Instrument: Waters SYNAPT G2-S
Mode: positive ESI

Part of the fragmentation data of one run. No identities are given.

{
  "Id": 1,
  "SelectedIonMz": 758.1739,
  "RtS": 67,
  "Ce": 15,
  "x": [73.043,147.057,207.018,207.022,208.023,221.069,221.074,266.978,281.033,282.030,282.040,283.030,327.948,328.941,340.988,340.998,355.045,356.054,371.093,415.010,416.014,429.058,430.057,474.974,503.077,503.086,742.530,758.169],
  "rel": [8.44,30.13,6.48,9.15,7.24,12.46,5.88,5.59,100.00,12.07,14.48,11.72,8.70,7.86,5.61,27.66,22.94,9.06,5.42,17.41,7.50,20.09,14.61,6.04,8.58,7.21,11.19,24.01]
}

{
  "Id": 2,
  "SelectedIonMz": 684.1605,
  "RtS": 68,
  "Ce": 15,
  "x": [73.041,73.045,147.057,191.991,207.021,208.021,221.072,222.073,226.029,266.983,267.979,281.035,283.031,324.966,327.033,340.998,341.996,342.982,342.997,343.004,355.048,356.053,402.957,429.061,430.063,430.712,431.062,684.164],
  "rel": [5.66,8.92,30.15,5.20,33.59,7.62,28.56,4.55,4.61,28.83,4.32,30.10,5.28,13.96,7.40,100.00,22.42,5.83,16.86,5.68,31.54,12.36,4.98,48.56,32.40,6.08,11.06,21.25]
}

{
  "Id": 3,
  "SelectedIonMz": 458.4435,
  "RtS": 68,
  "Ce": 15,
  "x": [161.051,212.221,212.228,213.220,273.107,292.158,361.795,366.389,367.386,367.393,444.498,458.445],
  "rel": [3.07,18.68,4.72,4.57,2.99,4.33,7.96,66.94,14.14,11.39,3.94,100.00]
}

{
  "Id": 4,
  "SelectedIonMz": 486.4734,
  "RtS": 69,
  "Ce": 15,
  "x": [91.048,181.018,210.199,212.226,213.229,240.255,241.258,241.806,248.062,256.929,311.214,313.751,316.098,362.176,378.163,394.416,395.420,396.226,399.785,402.473,405.270,414.952,443.155,446.973,468.977,478.793,486.472],
  "rel": [5.70,4.91,2.11,12.63,5.88,13.34,7.72,2.55,7.72,2.81,2.90,2.46,2.90,2.63,3.42,49.98,15.43,2.11,2.46,2.02,3.34,2.19,2.46,2.72,2.81,4.82,100.00]
}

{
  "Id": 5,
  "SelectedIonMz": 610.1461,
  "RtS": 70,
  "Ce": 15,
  "x": [73.043,147.057,148.062,149.055,207.022,221.070,250.954,265.003,266.982,267.978,267.985,268.977,268.988,281.028,281.035,282.034,283.033,326.948,328.945,355.047,356.048,357.045,400.960,401.957,402.959,415.016,432.052,610.138],
  "rel": [17.71,35.06,6.90,7.01,13.21,42.04,11.40,6.90,100.00,10.89,8.30,7.35,9.90,18.93,47.95,13.07,8.15,8.47,7.12,97.36,31.25,39.79,17.86,12.51,10.67,9.85,7.32,13.46]
}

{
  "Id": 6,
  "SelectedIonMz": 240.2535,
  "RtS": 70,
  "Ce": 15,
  "x": [56.936,59.897,60.925,70.098,70.927,77.018,90.113,92.996,98.903,101.060,107.076,113.854,116.888,117.157,127.883,129.067,134.872,144.911,145.050,163.062,175.041,205.121,206.054,216.957,220.251,224.208,229.793,240.255],
  "rel": [8.01,7.94,9.88,18.12,5.08,5.34,7.21,5.61,9.35,16.03,6.68,4.27,6.14,8.01,10.95,6.14,7.17,5.34,5.26,6.95,7.75,5.34,4.81,5.88,4.54,5.88,4.81,100.00]
}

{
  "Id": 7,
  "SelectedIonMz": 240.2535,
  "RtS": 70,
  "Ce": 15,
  "x": [93.899,127.916,140.959,176.169,178.954,184.027,184.036,188.007,209.066,233.274,235.062,235.178,240.255],
  "rel": [12.30,5.44,22.33,7.44,8.01,6.87,4.58,6.87,8.87,19.46,8.01,7.73,100.00]
}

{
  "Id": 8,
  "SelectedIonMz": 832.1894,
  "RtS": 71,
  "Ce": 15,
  "x": [73.042,147.055,148.055,207.023,221.070,222.070,266.976,266.984,267.985,281.033,282.037,283.035,324.968,326.944,340.988,340.995,341.993,355.047,355.055,356.048,357.043,357.053,358.042,400.961,416.007,503.072,832.178,832.196],
  "rel": [8.78,9.44,8.67,9.39,39.33,15.78,11.82,26.49,11.00,100.00,26.34,10.24,9.56,13.44,8.85,23.58,13.33,82.67,32.10,43.68,11.62,15.69,8.89,13.11,10.76,9.67,24.46,22.05]
}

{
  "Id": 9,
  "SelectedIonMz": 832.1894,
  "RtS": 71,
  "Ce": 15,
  "x": [73.042,147.055,147.059,207.018,207.166,221.068,221.073,266.980,281.035,282.039,324.966,326.946,327.945,340.997,341.996,342.993,355.050,356.049,357.046,400.958,415.010,415.017,416.017,417.001,429.063,503.084,748.427,832.190],
  "rel": [12.54,9.76,31.23,16.10,5.50,10.99,34.67,22.24,66.55,8.65,5.74,7.43,7.60,19.64,9.38,7.60,100.00,37.94,18.04,8.40,6.88,5.24,5.74,5.50,12.94,5.02,5.82,42.02]
}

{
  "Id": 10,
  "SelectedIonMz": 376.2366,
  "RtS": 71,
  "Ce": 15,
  "x": [91.933,96.077,104.892,107.043,110.142,120.964,126.012,144.190,145.034,146.078,150.115,157.910,190.786,199.147,218.117,261.141,262.035,265.065,273.922,275.156,292.184,293.158,293.167,293.172,293.188,294.166,302.170,376.236],
  "rel": [21.41,15.52,16.59,17.13,21.95,19.80,27.29,15.52,27.83,18.20,16.05,16.02,36.40,46.02,23.55,31.03,34.25,43.36,26.76,28.37,37.99,31.57,20.56,27.12,21.95,16.59,16.05,100.00]
}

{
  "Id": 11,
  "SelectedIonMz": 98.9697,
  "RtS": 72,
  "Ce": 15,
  "x": [51.134,53.067,53.729,70.890,74.113],
  "rel": [95.70,89.75,100.00,73.93,78.27]
}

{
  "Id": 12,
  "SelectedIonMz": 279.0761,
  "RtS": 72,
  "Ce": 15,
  "x": [122.991,133.060,154.068,171.028,171.067,173.040,174.797,201.035,202.039,205.006,210.088,217.105,223.098,265.006,279.077],
  "rel": [5.34,4.78,8.72,11.40,4.64,8.44,5.20,100.00,11.68,4.50,6.89,5.06,4.36,6.05,74.02]
}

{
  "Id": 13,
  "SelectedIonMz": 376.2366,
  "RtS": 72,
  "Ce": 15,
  "x": [79.048,85.062,91.047,108.037,114.887,125.063,162.103,171.094,201.048,207.087,208.132,218.120,258.146,261.867,270.822,275.162,284.276,292.183,292.190,294.177,316.100,317.141,317.238,333.156,344.207,362.243,376.232,376.239],
  "rel": [5.20,14.05,4.43,7.70,4.97,14.00,5.17,6.16,4.24,3.85,5.20,6.16,8.28,4.24,10.01,8.51,6.74,13.33,4.29,4.24,4.43,5.00,10.01,5.00,9.24,14.25,29.22,100.00]
}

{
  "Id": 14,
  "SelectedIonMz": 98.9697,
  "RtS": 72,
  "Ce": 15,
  "x": [65.525],
  "rel": [100.00]
}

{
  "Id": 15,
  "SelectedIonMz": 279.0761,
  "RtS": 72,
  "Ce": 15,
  "x": [108.074,111.072,128.056,133.010,151.104,152.055,153.064,156.953,161.087,171.027,172.101,173.043,183.068,190.087,198.862,201.033,202.037,204.040,217.854,220.088,227.129,248.976,250.031,252.159,262.192,263.193,264.107,279.076],
  "rel": [12.78,10.53,16.77,22.69,5.26,11.84,9.87,8.22,9.87,28.96,11.51,16.11,7.53,5.59,5.26,100.00,26.32,17.10,8.88,11.84,8.55,9.21,5.26,6.58,8.55,17.43,5.92,55.42]
}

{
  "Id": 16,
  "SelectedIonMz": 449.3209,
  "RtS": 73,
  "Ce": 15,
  "x": [58.002,66.940,89.871,99.954,112.000,113.076,115.064,117.924,122.880,145.970,159.096,160.934,176.036,210.269,227.186,248.087,260.091,287.958,294.117,303.098,323.725,342.091,359.070,384.803,394.001,413.136,436.830,447.140],
  "rel": [17.02,13.83,24.46,37.77,21.81,20.21,15.95,100.00,14.89,17.02,14.89,15.43,19.15,16.49,13.83,24.46,15.95,18.62,13.83,14.37,13.83,14.89,29.25,30.32,14.89,23.40,38.82,18.62]
}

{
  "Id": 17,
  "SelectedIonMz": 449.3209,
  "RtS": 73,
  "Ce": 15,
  "x": [74.092,86.089,116.036,131.080,143.077,157.943,163.048,209.022,214.036,219.158,247.052,253.104,265.973,267.825,270.815,273.798,283.241,356.346,362.655,389.283,391.007,398.077,399.122,410.229,432.380,434.319,434.515,438.362],
  "rel": [36.11,19.45,100.00,40.75,30.57,19.35,16.66,31.47,16.66,22.22,20.37,41.67,18.52,25.00,17.59,21.30,26.86,24.07,24.07,24.07,26.86,25.00,28.71,17.59,17.59,17.59,46.29,17.59]
}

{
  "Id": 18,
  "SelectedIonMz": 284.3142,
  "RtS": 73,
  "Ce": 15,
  "x": [72.046,78.013,78.090,79.015,81.066,121.837,128.061,134.935,149.085,161.086,161.894,166.074,170.877,171.073,172.831,175.193,177.854,201.092,202.955,204.972,211.197,216.015,217.202,228.167,255.085,270.287,275.059,284.315],
  "rel": [4.12,3.46,10.22,4.62,5.44,6.43,4.29,6.59,7.75,3.46,3.30,5.61,6.43,5.11,6.76,3.46,3.45,6.93,6.60,7.40,5.28,4.29,8.58,5.44,5.11,4.62,3.96,100.00]
}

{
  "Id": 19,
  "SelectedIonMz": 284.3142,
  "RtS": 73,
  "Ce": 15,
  "x": [98.047,116.925,133.094,134.936,139.083,145.076,153.092,163.045,182.073,184.947,190.825,206.982,213.020,220.947,241.056,243.161,250.950,253.927,261.210,266.003,270.266,270.774,282.255,284.314],
  "rel": [5.51,24.05,5.28,8.95,7.35,3.67,5.51,4.59,5.74,4.36,7.35,4.59,4.13,3.44,5.97,4.59,4.13,4.36,8.50,3.90,9.41,10.56,8.26,100.00]
}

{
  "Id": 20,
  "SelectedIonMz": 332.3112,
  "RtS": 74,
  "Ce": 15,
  "x": [91.049,92.053,240.254,241.257,332.311],
  "rel": [19.26,2.23,50.54,9.58,100.00]
}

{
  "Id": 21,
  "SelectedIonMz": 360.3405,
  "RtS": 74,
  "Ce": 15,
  "x": [91.049,268.283,269.286,270.294,302.777,360.341],
  "rel": [18.01,33.42,5.98,1.64,1.36,100.00]
}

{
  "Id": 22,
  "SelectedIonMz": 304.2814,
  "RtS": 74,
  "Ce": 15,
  "x": [91.049,92.051,191.130,212.224,213.231,250.950,266.986,304.281],
  "rel": [30.10,2.71,4.92,67.14,8.87,3.25,3.22,100.00]
}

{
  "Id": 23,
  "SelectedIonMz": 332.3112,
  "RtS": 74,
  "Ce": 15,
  "x": [91.049,92.053,240.254,241.257,332.311],
  "rel": [18.51,2.16,51.32,9.77,100.00]
}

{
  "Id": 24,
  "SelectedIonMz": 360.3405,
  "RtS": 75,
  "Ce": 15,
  "x": [91.049,268.284,269.285,269.293,360.341],
  "rel": [13.49,40.58,6.19,1.94,100.00]
}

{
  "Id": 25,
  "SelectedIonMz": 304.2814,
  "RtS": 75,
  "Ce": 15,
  "x": [91.049,92.053,125.048,154.065,175.032,212.224,213.229,248.117,250.950,304.282],
  "rel": [24.38,5.62,2.51,3.51,2.46,46.78,3.22,1.96,2.16,100.00]
}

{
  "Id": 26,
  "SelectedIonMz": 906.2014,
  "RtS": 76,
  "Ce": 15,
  "x": [73.043,133.013,147.060,207.023,221.062,221.071,266.983,281.033,340.997,341.719,341.998,342.996,355.048,356.043,356.052,357.039,400.959,415.009,429.061,430.060,495.547,527.968,554.186,698.231,824.090,826.514,880.198,906.203],
  "rel": [5.16,5.55,7.21,17.15,5.63,39.21,19.47,19.97,65.67,6.53,18.90,13.45,100.00,10.17,28.61,7.41,16.85,7.12,66.02,25.81,6.34,6.63,6.34,5.55,6.92,6.73,8.28,41.80]
}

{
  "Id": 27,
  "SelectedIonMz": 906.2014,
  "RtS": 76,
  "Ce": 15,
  "x": [107.088,147.054,207.019,209.019,221.069,221.074,221.093,222.075,227.009,266.982,266.988,281.036,282.032,326.943,333.213,340.995,342.992,355.048,356.045,356.054,357.046,400.959,415.014,429.062,430.063,431.068,749.255,906.212],
  "rel": [20.85,15.91,35.69,10.04,35.11,23.47,6.95,11.93,7.88,17.80,20.03,84.91,15.00,9.27,7.57,82.52,7.17,100.00,11.69,22.14,21.94,10.50,13.71,94.53,54.64,20.24,9.42,63.43]
}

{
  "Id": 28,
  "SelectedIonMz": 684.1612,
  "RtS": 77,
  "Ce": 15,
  "x": [147.057,149.037,207.020,221.070,222.070,223.072,225.029,266.984,281.034,324.962,326.962,327.112,340.996,341.996,342.993,343.000,355.049,357.039,359.006,400.961,401.963,429.064,430.064,430.189,431.059,474.974,552.963,684.157],
  "rel": [15.06,4.74,35.99,40.21,4.72,10.31,5.26,34.94,28.71,4.42,4.94,4.81,100.00,26.44,6.02,8.23,26.46,7.25,5.18,9.30,5.88,37.48,30.42,6.76,17.21,5.20,10.06,26.37]
}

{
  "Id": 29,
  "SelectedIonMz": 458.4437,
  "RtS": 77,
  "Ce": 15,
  "x": [58.062,90.907,175.168,198.212,198.819,212.223,213.232,243.088,249.093,249.216,250.954,296.310,310.821,317.978,333.862,334.964,341.204,366.387,367.392,368.039,368.396,373.977,376.345,415.955,428.080,443.297,451.164,458.443],
  "rel": [4.08,1.89,1.46,6.54,1.89,25.46,3.85,2.08,2.02,1.34,1.47,1.59,1.71,2.02,1.47,3.05,1.34,31.15,15.76,1.77,2.81,1.34,2.08,2.57,2.02,1.47,2.57,100.00]
}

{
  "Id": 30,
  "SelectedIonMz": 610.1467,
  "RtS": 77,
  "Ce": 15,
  "x": [58.905,73.043,112.891,147.055,147.059,148.058,205.808,221.072,222.071,265.003,266.982,267.983,268.976,281.034,282.029,282.037,283.036,326.947,340.995,355.047,356.050,357.047,371.080,400.956,401.955,415.012,582.450,610.150],
  "rel": [7.48,12.50,5.83,7.43,5.81,7.58,7.58,29.47,6.32,4.76,37.21,18.37,5.52,61.13,13.21,6.13,7.12,10.59,8.75,100.00,38.96,33.11,5.64,29.39,7.59,5.35,6.90,9.77]
}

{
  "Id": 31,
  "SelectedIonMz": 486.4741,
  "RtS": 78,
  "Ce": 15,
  "x": [91.049,178.039,198.216,212.227,213.227,214.107,216.115,240.253,240.260,241.260,247.028,255.117,260.035,288.741,290.120,306.153,319.295,346.287,365.126,366.134,369.133,385.937,394.415,395.411,395.419,395.427,480.213,486.472],
  "rel": [12.34,10.12,6.68,23.07,9.71,5.46,7.28,17.35,20.48,7.69,7.08,6.27,7.08,14.37,7.49,5.46,7.49,5.46,6.48,23.67,10.12,8.29,100.00,6.82,11.17,12.56,5.66,85.50]
}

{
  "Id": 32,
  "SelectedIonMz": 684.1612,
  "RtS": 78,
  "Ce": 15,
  "x": [73.041,73.045,147.057,207.020,208.021,221.071,222.076,223.071,266.985,281.034,324.969,325.965,340.997,341.998,342.992,355.050,356.051,363.725,400.963,429.063,430.067,431.059,431.071,432.060,684.165],
  "rel": [8.09,4.34,11.81,30.49,4.63,34.84,6.95,7.97,14.34,22.68,8.64,4.35,100.00,25.63,11.34,30.76,10.49,4.18,8.31,40.58,19.25,17.31,4.25,5.10,4.17]
}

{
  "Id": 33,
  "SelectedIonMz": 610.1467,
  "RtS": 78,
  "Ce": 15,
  "x": [73.043,147.058,205.040,221.072,222.075,223.052,265.002,266.982,267.987,268.963,268.977,281.034,282.033,283.037,299.043,326.949,341.993,355.048,356.048,357.041,357.048,358.050,384.925,400.961,415.013,513.492,576.668,610.155],
  "rel": [21.74,25.27,6.04,46.14,6.98,6.92,5.26,50.44,10.03,7.30,5.57,49.95,11.10,11.24,5.45,11.88,8.28,100.00,21.83,11.40,26.20,7.35,13.24,40.16,9.83,5.36,8.18,8.91]
}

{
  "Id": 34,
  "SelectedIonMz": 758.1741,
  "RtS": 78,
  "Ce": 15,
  "x": [147.059,207.020,221.068,221.073,222.067,266.983,281.034,282.036,283.025,283.031,299.041,324.961,326.947,327.943,340.996,341.004,341.999,342.994,355.049,415.014,416.008,429.062,430.058,431.058,503.073,505.076,758.178],
  "rel": [33.20,16.20,12.74,36.06,4.63,11.88,100.00,44.09,5.96,6.98,12.21,6.93,19.95,4.17,58.25,13.51,17.59,11.10,20.43,17.63,10.17,23.00,7.46,4.97,11.99,7.77,18.13]
}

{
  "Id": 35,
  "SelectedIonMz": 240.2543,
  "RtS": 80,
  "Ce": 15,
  "x": [67.050,85.020,87.062,95.024,96.894,99.879,108.873,115.965,121.066,125.034,127.101,133.066,136.983,137.059,142.954,145.065,149.087,158.969,166.842,187.932,198.106,204.872,217.877,223.205,226.102,232.241,234.783,240.253],
  "rel": [30.32,25.88,21.45,22.92,19.97,23.67,28.86,17.75,20.72,21.45,19.23,19.97,59.91,24.40,21.36,19.23,25.88,37.72,42.16,18.49,20.72,17.02,31.05,24.40,25.88,27.37,34.77,100.00]
}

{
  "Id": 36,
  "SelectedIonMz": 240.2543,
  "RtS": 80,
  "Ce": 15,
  "x": [55.016,56.034,97.007,98.971,121.056,139.041,150.081,176.123,180.090,184.024,209.098,213.097,227.078,240.252],
  "rel": [10.80,5.18,6.16,12.08,5.42,5.67,3.70,5.92,11.59,4.90,11.10,8.63,6.66,100.00]
}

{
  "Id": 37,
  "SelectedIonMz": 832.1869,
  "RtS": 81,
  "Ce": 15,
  "x": [147.059,207.014,207.021,209.018,221.069,222.070,235.117,266.978,266.984,281.033,282.035,283.030,326.944,340.996,341.004,355.047,356.050,357.046,358.045,400.965,415.017,421.898,429.060,503.071,700.009,723.786,832.181,832.197],
  "rel": [7.62,8.14,25.27,6.23,30.64,10.38,5.61,7.19,20.15,64.94,16.96,5.75,8.21,16.59,5.81,100.00,39.23,21.00,7.39,7.54,5.64,5.95,8.07,7.66,9.58,5.75,13.76,11.72]
}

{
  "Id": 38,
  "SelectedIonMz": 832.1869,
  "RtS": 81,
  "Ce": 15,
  "x": [73.043,147.058,207.019,221.071,221.077,222.070,266.982,281.035,282.037,283.029,284.032,324.968,330.858,340.997,342.001,355.048,356.048,357.049,400.959,407.061,415.011,429.063,430.064,503.073,503.087,505.072,639.068,832.193],
  "rel": [7.78,15.70,8.39,25.51,10.12,4.54,30.27,36.08,11.59,9.57,4.64,10.41,7.01,26.05,7.09,100.00,46.90,19.56,18.53,4.77,12.01,6.44,7.74,4.90,4.67,8.10,6.29,31.96]
}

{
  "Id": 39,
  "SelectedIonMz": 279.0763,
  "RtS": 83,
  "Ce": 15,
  "x": [93.066,105.062,109.072,125.010,129.061,130.066,140.044,141.063,145.016,146.070,146.096,148.078,152.064,152.100,154.065,173.040,175.042,181.071,192.965,201.035,202.033,219.148,245.093,247.133,248.975,263.196,263.777,279.078],
  "rel": [18.96,15.22,6.84,12.43,7.15,14.92,13.05,7.46,14.29,17.09,6.84,7.15,9.94,12.43,7.46,30.76,7.46,9.94,10.25,100.00,13.67,6.84,20.83,14.60,9.32,21.42,6.21,96.00]
}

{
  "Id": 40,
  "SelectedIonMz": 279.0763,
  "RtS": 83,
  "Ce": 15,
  "x": [133.954,143.078,147.028,154.070,161.087,171.025,172.105,173.037,173.042,178.078,182.014,189.078,201.034,201.055,202.034,219.048,219.141,248.976,260.087,262.141,263.199,264.121,264.178,265.104,279.077],
  "rel": [4.93,6.17,5.34,17.47,6.37,9.05,7.20,11.67,14.86,5.34,13.37,11.72,100.00,4.32,8.02,8.84,4.32,9.05,5.96,6.37,4.52,4.93,5.76,7.60,49.54]
}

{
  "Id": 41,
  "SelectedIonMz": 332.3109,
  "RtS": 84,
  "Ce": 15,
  "x": [91.049,240.254,241.257,332.311],
  "rel": [19.53,48.80,7.99,100.00]
}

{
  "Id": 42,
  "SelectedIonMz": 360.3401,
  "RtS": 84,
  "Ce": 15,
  "x": [91.049,268.283,269.283,269.290,360.340],
  "rel": [16.69,59.42,3.81,5.75,100.00]
}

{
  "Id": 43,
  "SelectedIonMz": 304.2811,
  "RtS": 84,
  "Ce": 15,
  "x": [91.049,92.053,212.225,213.223,213.229,304.284],
  "rel": [22.06,5.33,94.73,3.79,17.27,100.00]
}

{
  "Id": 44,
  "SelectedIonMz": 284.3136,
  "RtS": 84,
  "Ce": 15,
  "x": [119.078,136.090,149.070,152.992,172.102,184.101,186.962,194.034,197.107,199.907,201.919,204.971,205.922,205.975,214.120,242.060,250.115,284.311],
  "rel": [9.47,4.77,12.08,7.31,6.36,11.76,6.04,5.09,11.44,4.77,7.31,22.89,4.77,4.77,8.90,6.04,15.26,100.00]
}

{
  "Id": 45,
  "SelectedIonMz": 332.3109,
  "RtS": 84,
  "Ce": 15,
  "x": [91.049,240.254,241.257,332.311],
  "rel": [19.19,48.14,8.80,100.00]
}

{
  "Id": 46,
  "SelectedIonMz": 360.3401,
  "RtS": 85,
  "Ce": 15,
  "x": [91.050,268.284,269.287,360.341],
  "rel": [24.13,63.43,4.97,100.00]
}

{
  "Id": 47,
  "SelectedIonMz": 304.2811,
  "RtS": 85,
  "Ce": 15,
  "x": [91.049,92.052,212.225,213.223,213.229,266.980,304.281],
  "rel": [23.65,3.37,58.06,2.76,5.61,2.89,100.00]
}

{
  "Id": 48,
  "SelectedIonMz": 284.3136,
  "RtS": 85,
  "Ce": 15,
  "x": [70.894,97.073,108.040,127.030,127.037,137.089,161.072,168.056,177.089,183.059,186.092,186.962,204.972,206.181,207.102,212.014,222.104,226.199,240.104,284.311],
  "rel": [8.14,10.42,4.07,14.23,5.08,7.63,9.92,4.83,4.83,6.35,9.41,5.85,9.41,4.58,6.35,5.59,7.37,4.83,5.85,100.00]
}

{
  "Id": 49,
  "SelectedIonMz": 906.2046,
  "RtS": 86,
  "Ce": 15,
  "x": [73.043,207.020,221.071,226.028,266.983,267.984,281.034,282.034,324.963,340.998,341.993,342.001,344.890,355.047,356.045,357.046,396.652,400.963,415.002,415.012,429.057,429.065,430.066,431.056,431.066,503.078,863.289,906.203],
  "rel": [12.26,18.55,30.88,8.61,28.20,15.38,45.53,18.18,11.51,100.00,14.42,15.27,7.21,66.70,8.98,8.39,7.64,7.80,8.36,8.11,22.85,59.23,42.80,9.63,9.74,7.53,7.53,44.43]
}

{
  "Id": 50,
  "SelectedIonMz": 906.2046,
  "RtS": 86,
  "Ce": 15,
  "x": [147.056,148.060,207.018,221.069,222.074,234.038,266.984,267.979,281.034,282.036,283.029,341.000,341.999,343.997,355.048,356.052,369.089,400.958,427.264,429.059,429.069,430.065,431.062,490.024,503.079,654.358,883.721,906.204],
  "rel": [25.44,8.55,18.88,39.70,8.45,5.80,40.99,7.84,56.20,34.20,7.81,91.11,19.42,5.80,100.00,16.43,5.50,13.64,7.12,23.85,27.37,19.04,13.68,5.50,8.25,5.80,5.90,56.88]
}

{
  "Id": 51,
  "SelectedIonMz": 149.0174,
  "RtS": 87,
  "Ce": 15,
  "x": [56.388,65.242,66.139,85.660,93.041,132.987,136.099],
  "rel": [25.68,18.92,59.47,22.97,85.16,100.00,25.68]
}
